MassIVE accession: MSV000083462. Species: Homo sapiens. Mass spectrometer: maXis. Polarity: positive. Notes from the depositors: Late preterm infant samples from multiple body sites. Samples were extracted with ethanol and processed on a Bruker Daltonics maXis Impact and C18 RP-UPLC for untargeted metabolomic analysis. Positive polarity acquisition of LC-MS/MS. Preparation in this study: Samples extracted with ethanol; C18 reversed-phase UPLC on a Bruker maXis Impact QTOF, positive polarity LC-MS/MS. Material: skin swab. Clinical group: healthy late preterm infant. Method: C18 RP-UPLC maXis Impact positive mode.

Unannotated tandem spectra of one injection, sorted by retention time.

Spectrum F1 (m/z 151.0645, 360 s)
77.0393:19 78.0428:2 95.0495:32 96.0532:3 105.0354:100 106.0382:15 149.0595:19

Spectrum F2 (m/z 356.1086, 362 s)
105.0335:40 106.0376:2 119.0478:3 149.0588:100 150.0637:4 179.0015:5 197.0119:7 215.0216:11 285.0637:4 311.0792:5

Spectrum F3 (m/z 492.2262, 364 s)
105.0335:32 149.0591:54 215.0222:9 285.0635:8 334.0957:100 335.0986:10 371.0796:11 389.0905:9 475.1063:26 476.1103:7

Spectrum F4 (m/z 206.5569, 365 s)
77.0397:10 95.0492:9 105.0081:8 105.0343:86 106.0492:7 150.9820:27 160.9910:16 168.9954:11 179.0011:44 197.0108:100

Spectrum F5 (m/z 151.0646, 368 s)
77.0397:19 78.0428:2 95.0495:32 96.0524:4 105.0351:100 106.0406:13 149.0592:16

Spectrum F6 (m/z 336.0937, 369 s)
105.0338:100 106.0371:11 149.0593:94 150.0627:17 160.9893:7 179.0010:29 197.0130:43 215.0222:75 267.0536:7 285.0630:9

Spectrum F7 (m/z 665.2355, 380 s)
335.2185:1 337.1049:72 337.2348:2 338.1084:15 339.1102:2 351.1207:100 352.1244:23 353.1275:3 371.2095:3 373.2265:2

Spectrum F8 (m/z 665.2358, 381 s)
335.2174:1 337.1046:71 337.2365:3 338.1079:14 351.1204:100 352.1244:21 353.1251:3 371.2101:4 389.2189:1 663.4257:2

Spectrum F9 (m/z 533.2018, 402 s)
105.0339:75 163.0754:87 215.0230:13 301.1098:31 362.1280:100 381.1029:13 399.1123:49 503.1389:90 504.1426:27 521.1492:33

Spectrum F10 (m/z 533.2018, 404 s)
105.0339:88 163.0755:100 215.0228:16 301.1094:36 362.1284:92 381.1028:17 399.1123:63 503.1391:96 504.1425:28 521.1496:35

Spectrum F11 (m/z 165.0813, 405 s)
77.0396:16 78.0427:1 95.0498:31 96.0530:2 105.0354:100 106.0390:13 163.0749:1

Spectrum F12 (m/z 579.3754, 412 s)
89.0618:43 121.0665:41 124.0829:29 133.0883:100 165.0945:31 177.1156:49 247.2103:59 407.2144:36 451.2395:49 495.2640:27

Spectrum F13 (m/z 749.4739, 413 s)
89.0620:28 133.0884:100 177.1155:41 247.2104:58 291.2366:46 407.2118:23 451.2370:24 746.4507:49 746.9599:41 747.4625:27

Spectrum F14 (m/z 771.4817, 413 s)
89.0621:6 133.0882:14 177.1152:6 247.2106:7 291.2373:6 451.2382:3 768.4688:8 768.9752:8 769.4773:4 771.4749:100

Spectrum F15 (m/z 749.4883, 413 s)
89.0635:39 121.0690:27 133.0904:100 144.0824:24 177.1183:43 247.2143:66 291.2429:56 746.4650:56 746.9698:56 747.4742:33

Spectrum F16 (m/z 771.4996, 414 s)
89.0637:5 133.0907:13 166.0957:4 177.1184:7 247.2152:7 291.2418:7 768.4798:9 768.9890:9 769.4997:5 771.4892:100

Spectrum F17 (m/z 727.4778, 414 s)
89.0634:39 121.0689:27 133.0906:100 144.0819:27 177.1180:54 247.2141:60 291.2411:47 724.4512:65 724.9569:58 725.4623:27

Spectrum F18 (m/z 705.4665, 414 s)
133.0902:2 163.0813:3 243.1077:1 365.1496:100 366.1528:20 367.1555:2 702.4388:1

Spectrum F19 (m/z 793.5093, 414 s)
133.0906:12 144.0825:5 166.0971:5 177.1180:7 247.2141:7 291.2425:6 790.4943:8 791.0057:9 791.5102:5 793.5035:100

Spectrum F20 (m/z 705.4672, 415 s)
133.0913:4 163.0822:3 177.1196:2 247.2162:2 291.2445:2 365.1516:100 366.1551:20 367.1577:2 702.4412:3 702.9464:2

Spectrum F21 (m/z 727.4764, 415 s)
89.0639:4 133.0911:10 166.0970:4 177.1189:6 247.2166:7 291.2441:5 724.4562:7 724.9615:7 725.4654:4 727.4660:100

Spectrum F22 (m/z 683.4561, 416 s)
89.0637:46 133.0910:100 177.1202:49 247.2165:64 291.2432:47 341.2821:39 365.1508:41 366.1546:47 680.4274:95 680.9304:70

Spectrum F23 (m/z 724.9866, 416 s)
89.0641:36 121.0703:28 133.0912:100 144.0820:26 166.0976:25 177.1194:45 247.2155:64 291.2447:49 365.1499:27 451.2486:24

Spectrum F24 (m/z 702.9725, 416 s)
89.0641:10 121.0698:7 133.0913:27 144.0818:7 177.1193:14 247.2157:18 291.2442:13 365.1516:100 366.1534:8 451.2484:7

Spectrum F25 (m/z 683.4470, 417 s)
89.0639:4 121.0698:3 133.0918:9 144.0827:3 177.1201:4 247.2170:6 291.2449:4 680.4312:8 680.9329:7 683.4396:100

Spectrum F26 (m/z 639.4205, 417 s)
89.0643:3 121.0703:4 133.0914:8 177.1199:4 247.2174:5 291.2443:3 636.4014:10 636.9037:7 637.4049:3 639.4113:100

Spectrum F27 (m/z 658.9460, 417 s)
89.0646:49 121.0704:44 133.0914:100 144.0835:35 166.0982:33 177.1200:63 247.2159:79 291.2444:52 407.2212:30 451.2515:36

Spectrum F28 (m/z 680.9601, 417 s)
89.0641:20 121.0700:16 133.0921:49 177.1192:27 247.2162:39 291.2444:21 337.1194:37 365.1533:100 366.1550:20 407.2227:17

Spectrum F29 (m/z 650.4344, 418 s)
89.0645:29 121.0698:25 133.0919:65 177.1203:29 247.2166:56 291.2436:31 337.1201:100 407.2237:34 451.2502:36 647.4034:26

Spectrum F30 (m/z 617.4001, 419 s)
121.0696:3 133.0912:7 177.1195:3 247.2154:5 319.2371:5 540.0272:4 614.3849:10 614.8871:6 615.3888:3 617.3951:100

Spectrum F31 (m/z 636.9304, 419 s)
89.0639:48 121.0699:46 133.0910:100 144.0828:38 177.1189:45 247.2153:79 291.2436:48 337.1190:95 633.4434:51 634.4479:41

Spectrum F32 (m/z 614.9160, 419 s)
89.0642:18 121.0699:14 133.0913:27 144.0827:10 177.1188:13 247.2158:20 291.2438:14 319.2380:100 320.2411:19 451.2492:9

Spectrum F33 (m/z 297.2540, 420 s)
81.0740:18 93.0738:8 95.0892:33 107.0911:10 109.1057:18 121.1064:7 135.1221:15 155.1485:22 169.1287:100 170.1326:11

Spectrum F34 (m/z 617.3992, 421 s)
89.0641:4 133.0909:7 177.1189:4 247.2160:5 319.2373:24 320.2398:4 540.0295:7 614.3857:10 614.8863:7 617.3947:100

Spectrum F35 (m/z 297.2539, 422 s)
81.0741:19 95.0896:40 109.1051:27 121.1069:11 155.1499:16 169.1294:64 169.1650:32 183.1452:100 184.1470:11 251.2469:16

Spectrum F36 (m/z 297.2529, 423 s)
81.0734:16 93.0736:12 95.0892:27 109.1059:22 135.1215:16 153.1325:31 169.1288:16 169.1643:31 183.1444:100 251.2460:17

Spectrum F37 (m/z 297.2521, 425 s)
93.0732:31 95.0889:41 107.0894:33 109.1047:26 135.1209:43 153.1320:100 169.1283:24 169.1635:26 183.1446:85 251.2449:31

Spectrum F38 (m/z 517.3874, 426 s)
89.0626:1 121.0693:1 133.0899:3 177.1172:1 407.2141:1 451.2527:1 495.2677:1 515.3334:1 515.3777:2 517.3884:100

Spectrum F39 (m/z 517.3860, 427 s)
89.0624:2 121.0708:1 133.0900:2 144.0799:1 177.1191:2 333.2004:1 407.2198:1 515.3333:2 515.3810:2 517.3900:100

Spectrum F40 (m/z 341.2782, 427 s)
97.1008:2 105.0371:55 163.0805:65 164.0838:3 207.0603:2 233.0758:2 251.0878:2 277.1047:3 339.2399:5 341.2784:100

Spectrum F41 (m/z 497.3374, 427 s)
89.0630:6 133.0897:4 146.0994:2 177.1181:2 241.2240:4 277.1051:2 494.3299:13 494.8292:13 495.3218:6 497.3362:100

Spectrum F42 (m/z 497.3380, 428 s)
85.1048:2 89.0632:4 133.0903:7 177.1200:3 241.2247:5 494.3295:18 494.8311:14 495.3297:9 495.8313:2 497.3373:100

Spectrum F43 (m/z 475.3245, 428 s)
89.0642:2 133.0914:2 353.2126:1 472.3142:13 472.8164:9 473.3621:100 475.3237:45

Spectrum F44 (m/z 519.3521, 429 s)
89.0634:3 133.0906:4 144.0812:3 177.1178:3 241.2256:1 333.1998:1 516.3420:11 516.8446:7 517.3900:92 519.3513:100

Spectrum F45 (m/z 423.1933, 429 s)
133.0886:3 274.1885:3 301.1508:29 302.1573:5 353.2125:10 371.2253:19 372.2280:4 420.2941:30 421.2916:9 423.1936:100

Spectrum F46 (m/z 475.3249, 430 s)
89.0633:5 133.0905:7 177.1205:3 251.0915:3 371.2261:2 450.2994:2 472.3155:21 472.8161:16 473.3623:100 475.3227:80

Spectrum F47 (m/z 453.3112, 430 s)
89.0643:5 133.0904:6 177.1162:5 241.2234:3 428.2934:4 450.3006:41 450.8035:27 451.3022:12 451.8038:3 453.3089:100

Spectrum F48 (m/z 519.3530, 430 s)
89.0635:4 102.0739:1 133.0906:5 144.0831:2 177.1182:2 251.0875:1 516.3436:11 516.8427:8 517.3895:67 519.3511:100

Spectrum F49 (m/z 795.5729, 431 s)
133.0897:1 793.5577:2 795.5726:100

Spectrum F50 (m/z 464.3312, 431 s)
85.1053:23 89.0628:61 133.0902:100 177.1191:57 277.1048:26 318.2179:27 333.1958:18 337.1704:20 419.2382:20 461.3102:19

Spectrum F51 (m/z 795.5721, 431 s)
133.0914:1 793.5560:2 795.5717:100

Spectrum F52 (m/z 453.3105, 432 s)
89.0636:9 133.0906:7 177.1178:4 251.0612:4 277.1072:4 428.7858:3 450.3006:47 450.8015:32 451.3023:11 453.3089:100

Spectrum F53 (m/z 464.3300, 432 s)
85.1055:30 89.0642:90 133.0901:100 177.1192:67 283.1842:24 289.1727:34 318.2184:53 333.1970:45 371.2262:27 433.2104:33

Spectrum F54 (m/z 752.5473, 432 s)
749.5261:3 750.5340:2 752.5479:100

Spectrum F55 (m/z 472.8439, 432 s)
80.0589:23 89.0631:50 124.0833:30 133.0907:100 154.0929:45 177.1159:28 251.0887:43 450.2994:46 471.3121:45 471.3390:40

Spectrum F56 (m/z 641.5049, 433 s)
89.0632:50 113.1371:7 117.0952:10 127.1538:6 133.0900:93 134.0944:6 177.1175:46 221.1447:10 639.4277:100 639.9096:9

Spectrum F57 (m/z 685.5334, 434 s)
85.1050:11 89.0626:39 131.0750:8 133.0906:100 134.0940:9 177.1183:45 221.1464:9 271.2694:7 459.2952:6 683.4536:51

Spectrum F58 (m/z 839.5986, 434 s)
133.0901:1 837.5826:1 839.5984:100

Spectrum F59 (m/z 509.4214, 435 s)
85.1067:6 89.0638:29 133.0908:52 134.0935:5 177.1180:19 283.1806:4 327.2125:5 333.2006:5 375.2168:4 507.3461:100

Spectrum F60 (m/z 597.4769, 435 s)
85.1041:12 89.0635:63 133.0900:100 134.0928:16 177.1171:59 221.1446:12 233.0839:13 381.1059:12 415.2643:10 595.4022:59

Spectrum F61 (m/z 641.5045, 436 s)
85.1047:12 89.0634:57 99.1188:6 113.1361:10 133.0895:100 134.0911:8 177.1181:47 221.1413:10 459.2957:8 639.4324:22

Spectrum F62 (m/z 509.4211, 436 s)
85.1045:20 89.0630:84 133.0892:100 177.1177:42 221.1449:11 289.1684:11 333.1953:14 340.2300:10 377.2254:13 507.3450:97

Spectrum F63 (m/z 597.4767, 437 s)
85.1046:20 89.0631:54 99.1195:7 113.1366:8 117.0956:8 133.0902:100 134.0931:7 177.1179:52 221.1449:8 595.4005:17

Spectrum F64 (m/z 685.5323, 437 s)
89.0628:47 127.1508:8 133.0901:100 177.1174:37 183.2174:9 221.1458:10 227.2438:7 355.2899:8 503.3233:7 683.4472:10

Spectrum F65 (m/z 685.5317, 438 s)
85.1048:9 89.0631:43 117.0943:10 133.0901:100 134.0932:8 177.1169:45 183.2153:8 221.1465:9 355.2961:11 683.4583:11

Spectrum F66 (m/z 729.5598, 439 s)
85.1047:15 89.0625:44 113.1361:14 117.0940:14 127.1521:10 133.0904:100 177.1178:63 183.2157:15 221.1468:11 494.3273:8

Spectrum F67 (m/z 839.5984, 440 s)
133.0911:1 177.1167:1 837.5799:1 839.5978:100

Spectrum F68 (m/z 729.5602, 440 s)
85.1042:9 89.0631:37 117.0959:14 127.1515:8 133.0898:100 134.0940:10 177.1172:56 183.2161:13 221.1419:11 315.2997:9

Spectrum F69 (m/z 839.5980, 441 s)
133.0900:1 837.5759:1 839.5980:100

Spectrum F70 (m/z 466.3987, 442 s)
71.0890:8 85.1036:21 89.0628:94 111.1216:8 133.0908:100 151.0998:8 177.1173:46 239.1574:10 283.1840:19 333.2000:11

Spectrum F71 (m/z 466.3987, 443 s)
71.0894:6 85.1051:20 89.0632:78 99.1210:6 133.0895:100 177.1168:36 195.1286:8 283.1846:14 318.2145:26 333.1942:7

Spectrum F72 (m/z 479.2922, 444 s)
89.0634:12 133.0911:18 137.0041:45 191.0161:19 201.0020:11 219.0119:100 220.0152:10 237.0239:10 283.1830:10 293.0883:8

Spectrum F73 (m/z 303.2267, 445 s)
70.9980:6 71.0165:22 89.0270:100 90.0327:5 99.0101:10 117.0230:6 145.0893:28 178.9865:4 249.0571:4

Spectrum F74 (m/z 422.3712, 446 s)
134.9879:9 152.9995:41 162.9838:28 163.9873:2 180.9952:100 181.9990:4 199.0062:15 237.0597:5 255.0704:1 311.1358:2

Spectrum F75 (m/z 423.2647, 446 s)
134.9880:11 152.9994:48 154.0029:2 162.9839:33 163.9875:1 180.9951:100 181.9986:4 199.0064:16 237.0593:4 311.1346:1

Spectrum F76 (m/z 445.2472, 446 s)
179.0737:3 259.0422:3 315.1069:3 333.1181:2 389.1826:4 443.3488:100 445.2469:10

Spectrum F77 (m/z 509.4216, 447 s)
71.0888:10 85.1046:11 89.0628:68 133.0900:96 177.1181:37 183.2156:10 296.2025:100 296.7042:24 297.2072:12 327.2128:8

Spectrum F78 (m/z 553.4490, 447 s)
85.1041:13 89.0634:63 127.1524:9 133.0900:100 134.0950:6 177.1178:43 183.2172:8 340.2296:57 340.7320:16 371.2395:10

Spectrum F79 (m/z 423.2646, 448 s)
134.9883:12 152.9994:51 154.0028:2 162.9840:35 163.9871:2 180.9952:100 181.9985:4 199.0061:15 237.0595:4 255.0708:2

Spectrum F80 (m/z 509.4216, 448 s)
85.1044:14 89.0633:77 117.0945:7 133.0902:100 134.0946:13 177.1180:38 183.2178:8 296.2025:50 296.7043:19 507.3309:12

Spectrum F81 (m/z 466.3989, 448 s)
85.1041:20 89.0630:93 133.0901:100 153.0002:13 162.9849:14 177.1178:27 180.9949:67 199.0071:12 252.1747:31 283.1845:14

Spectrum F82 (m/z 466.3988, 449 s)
85.1048:28 89.0634:98 133.0895:100 153.0000:12 162.9847:15 177.1179:28 180.9952:57 239.1562:11 252.1730:18 283.1807:16

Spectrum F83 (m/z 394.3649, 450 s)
85.1054:35 89.0626:73 133.0899:94 148.0412:16 151.1025:26 157.1071:29 195.1288:100 230.1579:16 251.0475:18 377.3401:18

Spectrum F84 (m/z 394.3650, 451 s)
85.1046:42 89.0628:99 133.0895:100 145.1072:21 177.1167:27 183.2146:19 195.1277:99 207.0227:17 377.3411:38 391.7679:24

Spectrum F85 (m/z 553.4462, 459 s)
85.1034:12 89.0624:75 133.0898:100 177.1157:60 183.2149:7 239.1559:7 327.2092:9 371.2352:10 550.3871:8 551.4035:9

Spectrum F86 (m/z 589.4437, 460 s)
587.4320:2 589.4438:100

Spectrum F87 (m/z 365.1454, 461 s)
160.9830:5 174.9967:6 243.1109:5 362.2487:7 365.1458:100

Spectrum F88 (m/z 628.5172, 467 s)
89.0629:52 133.0884:92 177.1154:48 261.1187:45 325.2073:30 337.1132:100 338.1200:34 409.1394:47 507.2121:34 611.4880:35

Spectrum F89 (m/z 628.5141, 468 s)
89.0625:39 133.0876:100 177.1188:57 261.1154:56 325.2072:33 337.1124:85 409.1414:43 507.2095:40 611.4851:40 625.4174:31

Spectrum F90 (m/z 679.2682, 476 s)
133.0882:1 243.1041:1 337.1120:58 338.1161:10 339.1198:1 365.1450:100 366.1467:24 367.1483:3 676.4240:1 677.4960:71

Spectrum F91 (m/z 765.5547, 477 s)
337.1124:6 338.1161:2 449.3153:18 450.3168:7 451.2766:13 452.2756:1 453.2796:1 762.5193:2 763.5134:2 765.5544:100

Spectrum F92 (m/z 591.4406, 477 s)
81.0723:1 393.3647:2 411.3725:100 412.3751:34 413.3786:4 429.3843:5 589.4429:52 591.4480:4

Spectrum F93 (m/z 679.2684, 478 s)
337.1116:16 338.1135:3 365.1444:33 366.1481:6 677.4971:100

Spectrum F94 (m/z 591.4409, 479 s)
157.1019:2 177.1201:1 337.1171:2 393.3620:3 411.3721:100 412.3755:30 413.3825:5 429.3853:4 589.4423:96 591.4437:7

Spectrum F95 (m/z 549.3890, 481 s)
337.1103:9 338.1140:2 421.2328:1 545.4107:2 546.2876:1 546.4191:73 547.3746:7 547.4219:18 549.3893:100

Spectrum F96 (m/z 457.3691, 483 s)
133.1030:8 147.1219:6 175.1522:11 187.1523:9 193.1653:6 421.3552:52 422.3620:19 437.3488:15 439.3653:15 455.3632:100

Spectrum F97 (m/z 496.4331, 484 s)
89.0624:25 133.0887:29 365.2034:57 385.1572:21 439.2008:37 441.2228:52 479.4075:14 493.3401:100 494.3453:47 494.5750:88

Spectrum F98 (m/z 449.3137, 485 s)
89.0617:8 447.3201:11 449.3125:100

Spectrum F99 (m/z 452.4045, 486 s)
103.0782:12 121.1064:12 133.0905:14 175.1522:11 389.3536:19 417.3553:22 418.3582:14 437.3541:34 449.3127:100 450.3155:60

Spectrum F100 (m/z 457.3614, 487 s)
109.1043:1 163.1159:1 189.1679:1 421.3542:3 422.3554:2 437.3506:2 439.3639:1 440.3714:1 455.3630:10 457.3604:100

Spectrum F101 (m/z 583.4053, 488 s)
89.0605:2 133.0885:2 149.0646:1 371.2381:1 483.3788:3 580.3960:2 581.3813:2 583.4047:100

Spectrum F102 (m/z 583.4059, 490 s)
89.0638:3 180.9943:6 235.0058:3 236.0104:2 263.0000:4 264.0021:5 267.1601:4 580.3984:2 581.2825:3 583.4041:100

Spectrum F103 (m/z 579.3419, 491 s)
180.9930:45 199.0037:8 219.0100:8 235.0050:36 237.0563:8 244.9888:21 263.0004:100 264.0043:9 319.0648:15 449.2051:8

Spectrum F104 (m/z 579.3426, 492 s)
162.9830:8 180.9936:45 199.0044:11 219.0097:9 235.0050:35 244.9894:20 263.0004:100 264.0034:10 319.0642:16 449.2027:9

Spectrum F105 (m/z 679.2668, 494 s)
101.0727:2 337.1109:39 338.1145:8 365.1445:100 366.1459:19 367.1526:2 581.2557:5 637.3255:4 677.4348:3 677.4863:3

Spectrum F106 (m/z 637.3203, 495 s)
147.1202:8 325.2058:9 337.0288:22 337.1119:7 393.0947:35 394.0977:8 525.1923:33 581.2551:100 582.2592:31 637.3178:38

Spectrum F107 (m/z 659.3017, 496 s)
136.0641:5 601.3258:5 656.4510:4 657.4703:43 659.3022:100

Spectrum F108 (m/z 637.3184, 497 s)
325.2069:18 337.0299:37 337.1135:19 393.0942:50 525.1926:30 526.1941:12 581.2537:100 582.2595:33 583.2628:8 637.3170:31

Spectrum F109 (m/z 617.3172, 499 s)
259.0402:16 269.1416:22 315.1026:26 476.0032:14 477.9960:31 540.0174:76 558.0303:26 561.2518:15 614.4474:15 617.3182:100

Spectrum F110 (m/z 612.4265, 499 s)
269.1403:2 283.2694:4 284.2697:2 315.1046:3 561.2603:2 609.3515:3 609.4181:4 610.3615:2 610.4127:2 612.4258:100

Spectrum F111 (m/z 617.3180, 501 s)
179.0724:12 269.1394:19 315.1017:31 389.1738:17 455.9958:13 476.0041:14 477.9984:25 540.0176:66 558.0277:19 617.3186:100

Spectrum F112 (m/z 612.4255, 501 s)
269.1407:5 315.1028:3 337.1059:2 389.1747:3 515.2504:2 609.3604:4 609.4216:3 609.9044:2 610.3521:3 612.4251:100

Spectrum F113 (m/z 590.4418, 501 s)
99.0823:4 108.0892:7 117.0938:12 175.1335:5 209.0569:4 397.2301:4 587.3412:4 587.4256:100 588.4296:31 590.4405:6

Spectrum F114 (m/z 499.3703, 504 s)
496.5902:6 497.3438:7 497.3907:19 499.3684:100

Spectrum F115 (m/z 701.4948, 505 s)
133.0881:1 177.1177:1 310.2871:1 337.1095:2 365.1445:2 699.4846:1 701.4942:100

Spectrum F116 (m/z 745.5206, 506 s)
337.1208:2 742.5313:2 743.4080:2 743.5029:5 745.5214:100

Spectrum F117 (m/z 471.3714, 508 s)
95.0888:6 307.1185:13 469.3268:5 469.3639:11 471.3762:100

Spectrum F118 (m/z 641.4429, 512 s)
175.1345:1 325.2042:17 326.2007:2 337.1119:10 505.3486:1 638.4304:2 638.9355:2 639.4009:2 639.4373:3 641.4452:100
